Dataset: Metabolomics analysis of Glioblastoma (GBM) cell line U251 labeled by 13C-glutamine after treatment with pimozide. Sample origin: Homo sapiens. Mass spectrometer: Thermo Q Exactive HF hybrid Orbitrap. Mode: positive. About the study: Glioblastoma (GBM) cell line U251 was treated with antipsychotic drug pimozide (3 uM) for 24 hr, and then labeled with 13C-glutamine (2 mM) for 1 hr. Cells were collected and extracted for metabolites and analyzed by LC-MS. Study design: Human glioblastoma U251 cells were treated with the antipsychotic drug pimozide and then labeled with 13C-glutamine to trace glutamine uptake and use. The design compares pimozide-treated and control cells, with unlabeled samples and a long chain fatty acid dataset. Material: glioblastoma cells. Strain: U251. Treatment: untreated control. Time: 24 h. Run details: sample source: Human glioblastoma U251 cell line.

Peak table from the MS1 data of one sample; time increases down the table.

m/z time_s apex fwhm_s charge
256.006 452 4.2e5 3 -
277.988 452 3.9e5 3 -
231.988 452 2.3e5 3 -
194.032 452 2.3e5 4 -
164.930 452 2.2e5 3 -
345.975 452 1.9e5 3 -
359.991 452 1.8e5 3 -
323.993 452 1.8e5 3 -
253.970 452 4.4e5 3 -
259.978 452 3.8e5 3 -
467.042 452 1.7e5 2 -
338.009 452 1.6e5 3 -
280.092 452 1.6e5 3 -
185.630 453 1.5e5 7 -
179.128 453 2.7e5 6 -
185.128 454 7.7e5 7 -
357.249 454 1.6e5 6 -
369.248 454 4.5e5 7 -
243.157 455 3.7e5 5 2
283.094 456 2.5e5 29 -
176.037 457 2.3e5 5 -
287.089 457 9.1e5 29 -
345.130 457 6.3e5 31 -
401.154 457 2.6e5 31 -
327.119 457 2.3e5 28 -
343.114 457 2.6e5 30 -
242.641 457 1.2e6 5 -
243.143 458 3.3e5 5 2
335.073 459 4.7e5 2 1
168.989 460 5.6e5 3 -
150.979 460 2.7e5 3 -
190.971 460 2.7e5 3 -
271.115 460 5.4e5 40 1
652.051 460 5.0e5 3 1
625.113 460 4.4e5 3 1
204.086 460 3.9e5 3 -
285.130 460 2.7e5 36 -
205.081 461 2.5e5 3 -
225.052 461 1.6e5 25 -
299.089 462 5.4e5 30 1
301.104 462 3.5e5 29 -
311.089 462 1.6e5 30 -
160.181 462 2.2e5 12 -
299.121 463 6.7e5 3 1
180.904 464 2.1e5 2 -
164.930 464 8.8e5 2 -
132.076 464 7.4e5 8 1
382.865 464 2.0e5 2 -
262.906 465 1.1e6 6 -
278.880 465 2.5e5 6 -
191.066 465 4.8e5 3 1
249.071 465 3.6e5 3 -
124.937 465 1.5e5 7 -
273.036 465 1.9e5 4 -
144.982 465 2.6e5 9 -
204.086 465 8.7e5 3 1
293.097 465 7.7e5 3 1
158.922 465 6.6e5 6 -
458.860 465 3.5e5 3 -
360.883 465 3.5e5 4 -
186.076 465 3.4e5 3 1
138.054 465 2.5e5 3 -
338.901 466 8.2e5 3 -
256.898 466 2.4e5 3 -
176.961 466 1.9e5 4 -
436.878 466 4.0e5 2 -
120.966 466 6.4e5 3 -
116.010 466 4.3e5 3 -
424.101 466 1.5e5 3 1
187.000 467 2.2e5 3 -
428.035 467 8.1e5 5 1
278.159 468 2.4e5 5 -
336.201 468 2.2e5 5 1
615.152 468 1.9e5 3 1
352.196 468 1.8e5 5 -
290.159 468 1.7e5 6 -
340.196 468 1.5e5 5 -
584.088 468 9.5e5 3 1
405.008 468 5.9e5 3 1
589.043 468 4.2e5 3 1
274.014 468 2.2e5 15 -
399.143 468 9.8e5 5 1
198.027 468 1.7e5 3 -
258.109 468 1.6e5 3 -
292.175 468 1.6e5 7 -
228.099 468 4.3e5 4 1
136.061 468 4.3e5 9 -
152.093 468 3.9e5 4 -
135.066 468 2.5e5 4 -
116.070 468 2.4e5 8 -
324.058 468 1.9e5 5 -
263.123 469 2.3e5 3 1
422.035 470 2.9e5 5 -
327.595 470 2.0e5 2 -
268.103 470 5.4e5 5 -
180.105 470 3.0e5 199 -
303.047 470 2.3e5 4 -
104.070 471 4.4e5 5 -
245.056 472 5.3e5 3 -
343.114 473 1.5e5 49 -
